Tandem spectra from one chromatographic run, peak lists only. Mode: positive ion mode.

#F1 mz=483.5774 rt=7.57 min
**dominant [above 40% of base peak]** 214.102, 465.056, 466.239, 467.244
**intermediate [10-40%]** 215.127, 232.069, 326.074, 327.098, 337.211, 343.063, 356.077, 385.121, 464.236, 465.235
**minor [below 10%]** 241.783, 268.950, 285.111, 297.047, 298.995, 325.069, 339.045, 355.008, 357.109, 358.018, 367.095, 372.263, 380.336, 383.118, 386.086, 422.926, 425.063, 444.108, 449.120, 451.226, 452.141, 468.279

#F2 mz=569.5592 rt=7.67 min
**dominant [above 40% of base peak]** 509.273
**intermediate [10-40%]** 353.179, 510.261
**minor [below 10%]** 354.163, 511.304

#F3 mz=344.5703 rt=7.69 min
**dominant [above 40% of base peak]** 326.260
**intermediate [10-40%]** 308.237, 325.243, 327.247
**minor [below 10%]** 137.105, 202.209, 245.120, 262.928, 270.230, 272.286, 298.158, 300.297, 307.156, 309.265, 311.264, 312.148, 328.321

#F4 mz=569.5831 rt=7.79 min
**dominant [above 40% of base peak]** 509.276
**intermediate [10-40%]** 353.183, 510.267, 551.292, 552.265
**minor [below 10%]** 511.165, 534.201, 535.201, 550.326, 553.066, 553.346

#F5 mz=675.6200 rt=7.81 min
**dominant [above 40% of base peak]** 631.318, 657.339
**intermediate [10-40%]** 585.362, 586.354, 613.310, 629.364, 632.328, 647.384, 658.351
**minor [below 10%]** 528.357, 529.334, 603.307, 604.263, 611.372, 614.356, 630.317, 633.327, 639.300, 640.409, 648.371, 656.401, 659.358

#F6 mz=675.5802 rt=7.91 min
**dominant [above 40% of base peak]** 631.333, 657.327
**intermediate [10-40%]** 585.338, 613.356, 629.394, 632.368, 647.345, 658.328
**minor [below 10%]** 528.339, 529.316, 534.334, 586.373, 603.362, 604.329, 614.278, 630.372, 633.353, 639.401, 640.327, 648.359, 659.376

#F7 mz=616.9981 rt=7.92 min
**dominant [above 40% of base peak]** 322.129, 421.242
**intermediate [10-40%]** 209.094, 323.101, 393.248, 409.249, 422.233, 558.177
**minor [below 10%]** 181.153, 185.059, 210.072, 213.065, 293.975, 294.201, 296.093, 320.112, 364.056, 365.108, 368.277, 394.225, 405.232, 450.015, 504.297, 515.388, 559.102, 598.236, 599.340, 599.954, 600.253

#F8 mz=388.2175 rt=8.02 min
**dominant [above 40% of base peak]** 352.292, 368.299, 370.301
**intermediate [10-40%]** 314.259, 353.339, 369.281, 371.280
**minor [below 10%]** 296.272, 315.248, 326.304, 334.308, 340.270, 350.273

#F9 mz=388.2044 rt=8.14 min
**dominant [above 40% of base peak]** 352.306, 368.304, 370.313
**intermediate [10-40%]** 314.246, 350.314, 369.283
**minor [below 10%]** 284.197, 316.231, 326.298, 334.325, 340.354, 351.212, 353.247, 371.051, 371.260

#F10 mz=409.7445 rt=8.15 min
**dominant [above 40% of base peak]** 336.224
**intermediate [10-40%]** 337.248, 338.153, 362.162, 364.231, 390.247, 391.245, 392.156
**minor [below 10%]** 134.048, 159.095, 162.098, 189.982, 203.204, 211.073, 251.954, 253.132, 269.086, 283.123, 306.286, 308.100, 309.214, 321.131, 322.029, 322.217, 339.041, 359.174, 365.254, 368.038, 369.105, 386.478, 388.688, 389.463, 389.904, 390.947, 392.342, 393.342

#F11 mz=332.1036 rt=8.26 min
**dominant [above 40% of base peak]** 304.161, 312.294
**intermediate [10-40%]** 182.061, 313.334, 314.109
**minor [below 10%]** 135.119, 210.047, 250.168, 277.039, 286.170, 289.080, 305.163, 315.149

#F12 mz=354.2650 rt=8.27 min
**dominant [above 40% of base peak]** 334.292
**intermediate [10-40%]** 275.259, 282.197, 292.265, 310.311, 335.276
**minor [below 10%]** 219.134, 268.146, 293.283, 294.330, 296.188, 311.263, 336.256

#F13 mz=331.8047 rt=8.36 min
**dominant [above 40% of base peak]** 312.283
**intermediate [10-40%]** 294.323, 313.312
**minor [below 10%]** 295.301, 314.245

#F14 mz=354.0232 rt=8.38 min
**dominant [above 40% of base peak]** 334.275
**intermediate [10-40%]** 240.179, 275.303, 277.195, 282.196, 283.270, 292.283, 293.259, 310.269, 335.177, 336.250
**minor [below 10%]** 149.150, 171.022, 177.099, 179.207, 191.070, 228.260, 256.154, 268.178, 276.214, 294.312, 296.194, 311.331, 312.253, 335.334, 336.352

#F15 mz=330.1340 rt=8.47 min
**dominant [above 40% of base peak]** 310.287
**intermediate [10-40%]** 311.314, 312.290
**minor [below 10%]** 275.239, 294.256, 313.302

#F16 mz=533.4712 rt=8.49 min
**dominant [above 40% of base peak]** 387.215, 405.268, 488.264, 516.268
**intermediate [10-40%]** 363.125, 386.291, 406.230, 489.281, 517.242
**minor [below 10%]** 274.195, 301.130, 320.140, 351.112, 388.203, 472.246, 490.366, 505.153, 515.143, 518.287

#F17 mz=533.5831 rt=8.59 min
**dominant [above 40% of base peak]** 387.277, 405.290, 488.281, 516.290
**intermediate [10-40%]** 386.271, 388.284, 406.294, 489.274, 517.305
**minor [below 10%]** 274.145, 319.279, 334.068, 354.242, 363.256, 472.332, 475.045, 490.340, 498.271, 505.440, 514.391, 515.179, 518.236

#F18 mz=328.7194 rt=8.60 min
**dominant [above 40% of base peak]** 310.319, 312.304
**intermediate [10-40%]** 294.311, 311.271
**minor [below 10%]** 109.129, 293.194

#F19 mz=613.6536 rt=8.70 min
**dominant [above 40% of base peak]** 485.267, 568.338, 596.266
**intermediate [10-40%]** 354.212, 407.153, 466.283, 467.277, 468.266, 486.271, 569.298, 597.259
**minor [below 10%]** 279.077, 351.055, 362.166, 363.187, 381.203, 390.116, 399.169, 400.258, 408.149, 469.262, 552.275, 570.386, 595.233, 598.238

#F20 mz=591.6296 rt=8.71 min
**dominant [above 40% of base peak]** 232.099, 233.150, 360.206, 573.267, 574.260
**intermediate [10-40%]** 214.035, 272.167, 445.177, 461.241, 575.327
**minor [below 10%]** 207.116, 234.057, 241.147, 289.094, 314.240, 332.313, 333.243, 342.193, 343.117, 351.084, 361.291, 383.207, 445.409, 446.320, 453.206, 462.278, 463.206, 506.151, 529.992, 540.589, 547.432, 556.193, 557.269, 561.617, 573.742, 576.236

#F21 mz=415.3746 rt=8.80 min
**dominant [above 40% of base peak]** 119.090
**intermediate [10-40%]** 120.106, 133.090, 277.064, 295.058, 397.171
**minor [below 10%]** 127.040, 151.084, 247.011, 251.154, 259.010, 279.095, 398.170

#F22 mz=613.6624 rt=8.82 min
**dominant [above 40% of base peak]** 467.247, 485.230, 568.317, 595.182, 596.240
**intermediate [10-40%]** 362.003, 407.169, 466.281, 468.240, 478.165, 486.352, 510.090, 567.146, 569.289, 594.290, 597.246
**minor [below 10%]** 198.114, 363.148, 381.186, 382.149, 390.196, 397.102, 400.288, 419.126, 420.084, 434.159, 484.243, 518.459, 550.275, 570.309, 577.190, 578.241, 578.558, 579.095, 592.980, 598.270

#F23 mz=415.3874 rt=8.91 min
**dominant [above 40% of base peak]** 119.102
**intermediate [10-40%]** 133.062, 279.070, 295.075, 397.100
**minor [below 10%]** 114.997, 120.101, 126.995, 151.080, 154.156, 182.089, 196.093, 214.110, 247.048, 277.059, 385.186, 398.202

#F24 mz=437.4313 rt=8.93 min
**dominant [above 40% of base peak]** 303.091, 322.097
**intermediate [10-40%]** 218.060, 304.069, 323.106, 349.097, 418.305
**minor [below 10%]** 219.008, 221.103, 236.145, 240.179, 243.058, 267.169, 275.022, 280.212, 304.996, 308.144, 311.158, 313.115, 336.091, 350.070, 365.209, 366.178, 377.213, 389.176, 393.469, 397.008, 407.101, 408.198, 409.460, 417.259, 419.255, 420.261, 421.195, 426.652, 427.030

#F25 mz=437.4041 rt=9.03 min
**dominant [above 40% of base peak]** 303.090, 417.291, 418.202, 419.190, 420.252
**intermediate [10-40%]** 216.042, 218.084, 230.111, 255.918, 295.140, 304.056, 321.126, 322.139, 323.120, 380.175, 381.175, 393.220, 399.333, 401.295
**minor [below 10%]** 161.133, 259.039, 267.238, 308.123, 350.167, 368.116, 376.225, 377.119, 389.250, 390.277, 392.248, 400.324, 401.954, 403.120, 407.236, 408.380, 421.375

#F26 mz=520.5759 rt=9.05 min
**dominant [above 40% of base peak]** 502.231, 503.228
**intermediate [10-40%]** 364.081, 484.225, 504.190
**minor [below 10%]** 296.066, 322.083, 365.098, 406.257, 486.254

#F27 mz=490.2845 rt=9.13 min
**dominant [above 40% of base peak]** 266.069, 472.263
**intermediate [10-40%]** 230.054, 292.091, 322.176, 334.125, 470.299, 473.260
**minor [below 10%]** 231.083, 254.077, 267.035, 280.082, 293.091, 294.106, 323.137, 335.123, 350.118, 360.183, 436.300, 452.279, 454.291, 471.297, 474.298

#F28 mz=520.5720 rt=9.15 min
**dominant [above 40% of base peak]** 502.228, 503.218
**intermediate [10-40%]** 486.197, 501.292, 504.232
**minor [below 10%]** 232.096, 285.106, 296.041, 321.994, 364.055, 415.232, 460.228, 468.266, 470.342, 474.000, 484.271, 485.264, 490.343

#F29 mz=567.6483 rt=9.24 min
**dominant [above 40% of base peak]** 318.247, 550.279
**intermediate [10-40%]** 214.085, 232.111, 319.227, 549.315, 551.273
**minor [below 10%]** 215.108, 336.276, 421.250, 438.170

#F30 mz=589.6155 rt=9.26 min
**dominant [above 40% of base peak]** 443.290, 461.312, 544.317, 572.287
**intermediate [10-40%]** 357.254, 421.211, 442.319, 444.257, 462.276, 545.275, 573.279
**minor [below 10%]** 197.088, 280.095, 308.127, 325.109, 330.225, 333.986, 358.100, 363.160, 375.259, 376.177, 403.122, 404.244, 425.247, 528.237, 546.313, 571.307, 574.292

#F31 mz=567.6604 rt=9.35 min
**dominant [above 40% of base peak]** 318.231, 550.290
**intermediate [10-40%]** 214.067, 232.074, 319.207, 549.332, 551.238
**minor [below 10%]** 215.132, 247.209, 320.235, 354.135, 421.231, 437.083, 456.365, 457.324, 548.435

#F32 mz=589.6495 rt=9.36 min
**dominant [above 40% of base peak]** 443.309, 461.261, 544.303, 572.275
**intermediate [10-40%]** 325.119, 376.184, 421.190, 442.346, 444.314, 462.327, 545.277, 571.198, 573.250
**minor [below 10%]** 318.139, 330.232, 334.075, 357.104, 358.198, 363.109, 375.180, 387.272, 403.264, 404.137, 425.220, 463.270, 471.182, 526.276, 527.320, 528.253, 530.274, 543.022, 546.357, 553.299, 554.215, 561.422, 570.181

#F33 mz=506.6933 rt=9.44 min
**dominant [above 40% of base peak]** 470.297, 488.261
**intermediate [10-40%]** 471.275, 489.229
**minor [below 10%]** 328.301, 346.263, 452.242, 472.280, 490.258

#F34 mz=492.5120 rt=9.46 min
**dominant [above 40% of base peak]** 474.302
**intermediate [10-40%]** 456.259, 475.268
**minor [below 10%]** 457.277

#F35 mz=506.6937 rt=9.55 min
**dominant [above 40% of base peak]** 488.281
**intermediate [10-40%]** 470.289, 471.291, 489.248
**minor [below 10%]** 270.132, 308.017, 452.280, 473.293, 487.352, 490.262

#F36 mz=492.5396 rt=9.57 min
**dominant [above 40% of base peak]** 474.283
**intermediate [10-40%]** 456.304, 457.304, 475.271
**minor [below 10%]** 294.106, 438.279, 455.283, 458.384, 473.303, 476.345

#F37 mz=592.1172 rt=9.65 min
**dominant [above 40% of base peak]** 465.219, 479.179
**intermediate [10-40%]** 280.091, 294.063, 407.194, 480.182
**minor [below 10%]** 190.102, 204.169, 281.073, 295.099, 298.115, 312.144, 342.213, 393.194, 408.224, 466.103, 481.147, 572.339, 573.332, 574.303

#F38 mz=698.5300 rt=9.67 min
**dominant [above 40% of base peak]** 662.295, 680.308, 681.293
**intermediate [10-40%]** 652.302, 663.289, 679.388, 682.309
**minor [below 10%]** 482.063, 482.286, 493.466, 533.276, 541.126, 551.303, 553.394, 569.314, 570.302, 571.446, 583.234, 584.279, 634.412, 639.324, 644.241, 645.233, 654.349, 664.276

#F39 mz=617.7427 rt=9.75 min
**dominant [above 40% of base peak]** 232.118, 261.186, 600.301, 601.285
**intermediate [10-40%]** 214.090, 317.243, 335.218, 386.200, 388.257, 453.237, 471.266, 599.325, 602.279
**minor [below 10%]** 220.088, 237.178, 262.195, 266.138, 283.184, 289.027, 301.104, 318.278, 360.287, 369.257, 377.059, 387.287, 424.055, 451.268, 454.304, 455.284, 473.263, 488.328, 573.370, 581.212, 582.276, 596.028, 598.145

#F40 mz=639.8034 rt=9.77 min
**dominant [above 40% of base peak]** 495.357, 513.313, 594.372, 596.328, 622.292, 624.319
**intermediate [10-40%]** 362.141, 382.223, 390.167, 405.084, 407.179, 409.270, 493.290, 494.321, 511.343, 512.307, 595.298, 597.297, 623.278, 625.260
**minor [below 10%]** 254.015, 261.161, 279.147, 331.993, 334.100, 350.100, 357.194, 360.175, 361.163, 383.353, 428.229, 492.369, 514.245, 524.302, 552.288, 580.311

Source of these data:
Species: Fungi
Mass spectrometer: amaZon X
Preparation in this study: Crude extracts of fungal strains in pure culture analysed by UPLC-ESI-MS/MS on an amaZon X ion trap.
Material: crude extract of pure fungal culture
Method: UPLC-ESI-MS/MS, amaZon X
Setting: root endosphere isolate
Study: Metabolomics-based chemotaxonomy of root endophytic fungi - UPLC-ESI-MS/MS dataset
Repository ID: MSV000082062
